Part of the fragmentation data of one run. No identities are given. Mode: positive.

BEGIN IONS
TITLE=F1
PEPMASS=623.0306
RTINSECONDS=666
269.9364 14
281.0987 21
289.9427 15
290.9272 10
331.9536 26
351.9597 21
353.9556 11
367.1368 17
373.9635 9
393.9713 41
413.9764 19
415.9724 19
455.9875 24
475.9926 29
477.9897 41
540.0063 76
541.0104 10
558.0155 24
623.0315 100
END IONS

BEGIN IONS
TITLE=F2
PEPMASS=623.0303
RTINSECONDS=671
247.9349 14
269.9367 16
289.9416 17
309.9492 12
331.9519 30
349.9639 12
351.9599 24
353.9564 14
393.9713 51
413.9782 34
415.9730 25
455.9878 30
475.9938 34
477.9895 44
540.0057 95
558.0162 38
623.0319 100
END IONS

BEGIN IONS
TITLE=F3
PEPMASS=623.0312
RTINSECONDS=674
125.9915 13
269.9362 10
289.9436 17
331.9549 23
333.9496 11
351.9588 15
393.9706 34
413.9767 22
415.9719 18
455.9863 21
475.9940 25
477.9891 42
540.0071 74
541.0030 12
558.0162 21
623.0311 100
END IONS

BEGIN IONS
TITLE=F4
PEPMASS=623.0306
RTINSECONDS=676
125.9911 15
289.9411 17
290.9289 13
291.9370 11
331.9525 27
351.9608 20
393.9708 49
413.9767 33
415.9739 19
455.9910 25
475.9943 43
477.9885 42
540.0064 82
558.0160 29
623.0314 100
END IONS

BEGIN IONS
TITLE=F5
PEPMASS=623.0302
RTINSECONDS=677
125.9902 8
269.9370 13
287.9473 10
289.9416 14
291.9373 11
331.9549 19
351.9581 15
353.9539 10
393.9706 41
413.9768 18
415.9721 17
455.9886 18
457.9845 11
475.9944 26
477.9879 42
540.0052 69
558.0204 22
623.0316 100
END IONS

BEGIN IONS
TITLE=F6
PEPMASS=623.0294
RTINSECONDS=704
125.9904 13
245.9367 9
269.9374 11
287.9476 10
289.9421 14
331.9532 26
351.9589 21
353.9543 12
393.9695 41
413.9780 25
415.9746 19
455.9896 26
457.9875 10
475.9944 31
477.9897 40
540.0059 70
541.0093 11
558.0176 31
623.0320 100
END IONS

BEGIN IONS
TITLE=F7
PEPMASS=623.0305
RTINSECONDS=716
125.9911 9
287.9457 10
289.9422 12
331.9549 17
393.9701 25
413.9778 15
415.9720 19
455.9868 20
475.9948 29
477.9894 34
540.0062 59
558.0181 26
623.0322 100
END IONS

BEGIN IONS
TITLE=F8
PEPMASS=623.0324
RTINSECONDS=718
125.9927 13
289.9423 19
290.9279 13
331.9540 33
351.9601 21
353.9522 16
393.9710 54
413.9770 31
415.9724 28
455.9858 41
475.9943 34
477.9898 59
540.0060 88
558.0172 36
623.0334 100
END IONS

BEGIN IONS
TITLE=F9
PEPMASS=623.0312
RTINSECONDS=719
125.9910 13
269.9373 11
289.9432 22
331.9544 25
351.9600 15
393.9702 40
413.9766 20
415.9719 17
455.9883 25
475.9932 30
477.9883 38
540.0057 69
558.0146 21
623.0324 100
END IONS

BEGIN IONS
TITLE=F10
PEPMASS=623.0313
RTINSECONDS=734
125.9902 9
289.9439 15
291.9380 11
331.9547 20
351.9587 18
393.9699 32
413.9772 24
415.9736 14
455.9889 19
475.9932 23
477.9885 37
540.0059 72
558.0154 25
623.0309 100
END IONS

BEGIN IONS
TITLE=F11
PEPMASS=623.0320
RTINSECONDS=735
125.9912 14
269.9363 16
287.9473 11
289.9446 18
291.9384 11
311.9442 10
331.9551 24
351.9579 15
352.9424 12
353.9573 11
373.9648 11
393.9694 39
413.9778 22
415.9703 15
455.9864 31
475.9961 44
477.9872 47
540.0056 74
558.0162 23
623.0320 100
END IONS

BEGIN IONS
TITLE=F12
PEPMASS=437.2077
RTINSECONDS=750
149.0229 7
177.0018 6
186.0056 7
195.0128 18
204.0179 16
204.9810 11
217.0527 7
222.9914 16
235.0642 8
241.0010 13
251.0743 6
253.0742 10
261.0435 14
265.0754 8
271.0849 12
279.0531 25
279.1067 16
288.1122 5
297.0649 41
298.1307 18
307.1368 59
315.0746 15
316.1446 11
353.1276 8
437.2073 100
END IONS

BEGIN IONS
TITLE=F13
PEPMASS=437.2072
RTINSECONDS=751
149.0231 6
177.0021 6
186.0074 6
195.0128 19
204.0179 17
204.9803 13
217.0526 6
222.9910 16
235.0630 13
241.0009 13
251.0760 9
253.0737 13
261.0427 17
265.0738 6
271.0848 11
279.0531 24
279.1063 20
288.1112 6
297.0640 36
298.1330 18
307.1372 77
308.1386 5
315.0756 12
316.1429 7
335.1161 5
353.1256 8
409.1852 7
437.2076 100
END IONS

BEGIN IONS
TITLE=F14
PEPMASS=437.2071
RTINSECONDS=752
149.0242 6
167.9964 5
177.0014 8
186.0071 11
195.0121 25
204.0179 23
204.9802 13
217.0537 6
222.9909 16
235.0639 11
241.0020 11
251.0744 12
253.0742 12
261.0435 17
265.0759 6
270.1010 6
271.0860 10
279.0538 24
279.1063 24
297.0639 37
298.1325 18
307.1375 67
315.0740 10
316.1408 8
353.1301 10
371.0060 4
409.1820 7
437.2077 100
END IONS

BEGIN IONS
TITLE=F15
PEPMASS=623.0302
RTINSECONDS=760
125.9921 11
269.9364 13
331.9536 21
351.9592 14
373.9628 11
393.9705 42
413.9769 26
415.9733 18
455.9853 22
475.9928 35
477.9875 32
540.0063 74
558.0206 24
623.0312 100
END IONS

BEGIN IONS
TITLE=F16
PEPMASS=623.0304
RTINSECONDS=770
331.9573 21
351.9612 17
393.9693 36
413.9761 22
415.9717 18
455.9884 21
475.9927 25
477.9897 35
540.0070 63
558.0139 26
623.0328 100
END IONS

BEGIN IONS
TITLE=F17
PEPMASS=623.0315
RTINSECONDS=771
125.9903 16
289.9427 18
329.9566 12
331.9544 23
351.9602 12
353.9522 11
393.9701 38
413.9782 26
415.9737 23
455.9869 21
475.9920 26
477.9880 40
540.0047 76
558.0156 24
623.0320 100
END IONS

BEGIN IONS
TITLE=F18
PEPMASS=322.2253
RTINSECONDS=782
95.0846 12
112.0278 16
131.0015 33
149.0117 13
211.2060 23
217.1275 28
267.1625 18
285.1719 20
285.2419 24
303.1847 35
322.2260 100
END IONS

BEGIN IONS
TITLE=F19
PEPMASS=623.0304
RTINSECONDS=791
125.9918 12
269.9366 15
289.9439 15
331.9552 27
351.9609 18
393.9700 41
413.9769 18
415.9723 16
455.9879 21
475.9955 31
477.9881 45
540.0062 72
558.0176 26
623.0322 100
END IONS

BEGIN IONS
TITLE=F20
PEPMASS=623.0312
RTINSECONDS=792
125.9908 10
289.9420 18
301.1414 24
331.9542 26
345.2394 14
351.9584 16
393.9702 35
413.9767 19
415.9707 23
455.9878 21
475.9933 29
477.9875 34
540.0065 74
558.0144 24
621.2710 14
623.0304 100
END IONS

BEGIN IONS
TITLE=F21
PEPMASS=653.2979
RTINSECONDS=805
83.0484 4
109.1005 10
137.0961 13
165.0907 49
166.0948 4
541.1738 16
597.2398 9
653.2983 100
END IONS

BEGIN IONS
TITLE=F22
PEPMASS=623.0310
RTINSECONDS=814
125.9907 13
289.9419 15
331.9531 29
351.9620 20
393.9728 36
413.9792 23
415.9739 18
455.9878 23
475.9947 33
477.9884 47
540.0065 75
558.0185 30
623.0303 100
END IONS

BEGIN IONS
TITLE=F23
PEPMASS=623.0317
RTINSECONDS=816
84.0814 13
125.9906 15
287.9487 11
289.9454 18
331.9545 19
351.9569 15
393.9701 29
413.9765 21
415.9749 21
455.9857 31
475.9926 24
477.9894 34
540.0063 74
558.0155 23
623.0305 100
END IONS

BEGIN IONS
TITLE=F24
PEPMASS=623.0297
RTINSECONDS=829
125.9926 15
269.9361 13
289.9435 17
331.9553 30
351.9597 26
393.9703 45
413.9774 24
415.9752 17
455.9869 28
475.9926 34
477.9901 35
540.0048 72
558.0167 23
623.0341 100
END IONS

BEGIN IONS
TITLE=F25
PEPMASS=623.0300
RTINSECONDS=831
125.9919 13
331.9540 24
351.9602 22
393.9687 26
415.9743 18
455.9879 26
475.9928 25
477.9897 24
540.0060 65
558.0145 25
623.0323 100
END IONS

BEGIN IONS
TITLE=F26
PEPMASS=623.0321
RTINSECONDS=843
115.0863 12
125.9906 10
289.9431 16
331.9538 19
351.9601 18
393.9702 42
413.9761 21
415.9717 20
455.9881 23
475.9941 30
477.9888 38
540.0061 66
558.0176 28
623.0304 100
END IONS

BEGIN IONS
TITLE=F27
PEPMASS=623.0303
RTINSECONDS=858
125.9911 14
269.9366 15
287.9498 15
289.9415 21
331.9544 25
351.9591 13
393.9705 39
413.9763 21
415.9720 21
455.9859 27
475.9929 36
477.9875 38
540.0059 85
558.0179 34
623.0305 100
END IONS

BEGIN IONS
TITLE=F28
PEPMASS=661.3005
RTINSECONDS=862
455.1358 21
456.1384 5
605.2407 13
606.2429 4
661.3023 100
END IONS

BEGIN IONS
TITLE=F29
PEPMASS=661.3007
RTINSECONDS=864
455.1363 23
456.1385 4
605.2404 12
606.2471 4
661.3019 100
END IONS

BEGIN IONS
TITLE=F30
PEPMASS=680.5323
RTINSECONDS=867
112.0280 10
115.0866 20
231.1430 36
350.2583 37
350.7599 19
351.2606 7
351.3006 5
352.2833 3
353.2661 100
354.2699 22
369.3100 4
515.3950 32
515.8974 20
516.3969 6
END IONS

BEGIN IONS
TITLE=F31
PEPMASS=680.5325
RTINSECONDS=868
70.0651 3
112.0276 7
115.0864 34
116.0703 3
133.0957 3
231.1429 34
350.2583 38
350.7608 16
351.2579 4
351.3008 9
352.2870 6
353.2661 100
354.2699 23
369.3101 6
515.3951 30
515.8964 19
516.3988 5
END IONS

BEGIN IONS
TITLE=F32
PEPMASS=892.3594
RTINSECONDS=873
69.0331 6
155.0703 14
889.8793 14
890.3819 15
892.3630 100
END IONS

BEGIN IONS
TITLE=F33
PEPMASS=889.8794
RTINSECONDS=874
69.0338 49
155.0702 99
156.0742 10
173.0809 17
241.1075 14
259.1172 11
889.8796 100
END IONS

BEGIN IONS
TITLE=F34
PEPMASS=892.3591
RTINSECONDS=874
69.0332 9
155.0697 14
241.1059 2
367.1374 3
889.3528 5
889.8818 17
890.3808 22
892.3604 100
END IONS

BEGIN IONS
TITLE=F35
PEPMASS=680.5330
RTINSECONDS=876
115.0864 7
231.1425 8
350.2574 46
350.7594 20
351.2597 5
353.2655 100
354.2693 23
515.3952 24
515.8965 16
516.3974 5
END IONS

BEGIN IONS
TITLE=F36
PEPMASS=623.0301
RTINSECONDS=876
115.0863 6
125.9914 12
269.9371 8
287.9483 8
289.9432 13
290.9294 9
291.9415 9
331.9537 22
333.9508 8
351.9595 15
393.9705 33
413.9774 19
415.9700 18
455.9878 24
457.9828 9
475.9947 28
477.9893 33
540.0042 72
558.0157 21
623.0306 100
END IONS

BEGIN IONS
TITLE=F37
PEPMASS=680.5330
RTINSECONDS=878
115.0862 5
231.1428 10
350.2578 49
350.7596 20
351.2609 5
353.2657 100
354.2692 22
515.3959 23
515.8967 15
516.3997 5
END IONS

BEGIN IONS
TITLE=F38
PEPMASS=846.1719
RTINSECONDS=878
350.2578 100
350.7598 38
351.2605 11
359.2630 4
515.3956 48
515.8973 30
516.3986 13
680.5342 4
END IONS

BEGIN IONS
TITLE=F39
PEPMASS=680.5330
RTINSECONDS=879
115.0860 4
231.1432 8
350.2581 48
350.7596 21
351.2605 5
353.2659 100
354.2696 22
515.3959 26
515.8974 15
516.3991 5
END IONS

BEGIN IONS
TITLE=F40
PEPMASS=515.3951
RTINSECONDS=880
71.0855 4
81.0693 4
85.1003 5
95.0850 6
109.1005 3
112.0279 30
121.0328 5
131.0018 16
149.0117 5
212.1344 3
223.0483 26
231.1426 33
240.1478 8
295.1950 12
313.2039 12
313.2741 4
331.2159 16
350.2572 100
350.7588 39
351.2600 10
387.2408 17
388.2451 4
405.2537 5
515.3954 45
END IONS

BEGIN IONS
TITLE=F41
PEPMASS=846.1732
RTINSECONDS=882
350.2575 100
350.7590 38
351.2612 10
359.2627 4
515.3954 42
515.8969 28
516.3995 10
516.9002 3
END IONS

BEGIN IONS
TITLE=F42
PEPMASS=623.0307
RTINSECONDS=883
115.0869 8
125.9917 12
269.9357 8
287.9455 8
289.9413 13
290.9293 10
329.9576 9
331.9533 24
333.9499 12
351.9600 16
353.9521 9
373.9647 9
393.9700 30
413.9765 24
415.9722 24
455.9880 28
457.9831 8
475.9932 28
477.9896 35
540.0048 67
541.0095 8
558.0163 30
623.0320 100
END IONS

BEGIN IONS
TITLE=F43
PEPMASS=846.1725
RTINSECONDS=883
350.2578 100
350.7599 42
351.2604 10
359.2618 5
515.3960 44
515.8978 30
516.3988 10
516.8991 4
END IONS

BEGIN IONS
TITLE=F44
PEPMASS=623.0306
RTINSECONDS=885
115.0859 11
125.9920 12
269.9377 10
289.9426 15
291.9381 11
311.9479 10
329.9567 14
331.9536 34
351.9575 11
353.9561 15
393.9706 40
395.9662 11
413.9772 27
415.9724 15
455.9868 31
475.9939 28
477.9896 49
540.0063 77
541.0103 12
558.0172 28
623.0323 100
END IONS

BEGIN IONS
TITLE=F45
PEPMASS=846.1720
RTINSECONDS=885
350.2579 100
350.7600 47
351.2614 16
352.2569 3
359.2627 4
515.3968 64
515.8972 40
516.3987 13
516.9011 4
681.0366 3
END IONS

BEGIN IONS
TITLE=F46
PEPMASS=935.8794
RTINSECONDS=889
69.0338 6
155.0697 17
173.0815 3
241.1072 3
932.3748 4
932.8964 18
933.4069 13
933.9068 11
935.8829 100
END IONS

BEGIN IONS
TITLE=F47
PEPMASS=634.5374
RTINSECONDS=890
304.2608 36
305.2641 5
353.2660 100
354.2693 18
END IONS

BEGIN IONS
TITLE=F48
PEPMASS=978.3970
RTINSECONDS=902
69.0335 5
155.0699 20
156.0739 2
173.0805 2
241.1080 3
975.9195 16
976.4223 16
978.3973 100
END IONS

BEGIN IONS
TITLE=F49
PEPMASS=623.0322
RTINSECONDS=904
125.9911 19
289.9440 22
331.9556 25
351.9625 22
393.9732 50
413.9767 31
415.9749 25
455.9884 33
475.9947 35
477.9939 42
540.0067 80
558.0192 30
623.0316 100
END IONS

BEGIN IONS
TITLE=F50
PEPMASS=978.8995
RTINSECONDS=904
69.0333 5
155.0699 10
975.9172 11
976.4255 12
976.9172 7
978.9012 100
END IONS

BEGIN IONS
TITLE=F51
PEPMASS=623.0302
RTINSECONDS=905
115.0859 10
269.9354 21
289.9425 16
290.9271 12
331.9553 19
351.9601 16
393.9708 43
413.9778 27
415.9734 28
455.9876 24
475.9936 34
477.9918 41
540.0056 84
558.0176 32
623.0324 100
END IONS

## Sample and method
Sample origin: Burkholderia cenocepacia
MS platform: impact II
Preparation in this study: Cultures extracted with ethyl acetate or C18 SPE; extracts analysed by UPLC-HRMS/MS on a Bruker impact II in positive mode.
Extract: ethyl acetate
Strain: J2315
Method: positive mode, impact II
Medium: M9 minimal medium
Project: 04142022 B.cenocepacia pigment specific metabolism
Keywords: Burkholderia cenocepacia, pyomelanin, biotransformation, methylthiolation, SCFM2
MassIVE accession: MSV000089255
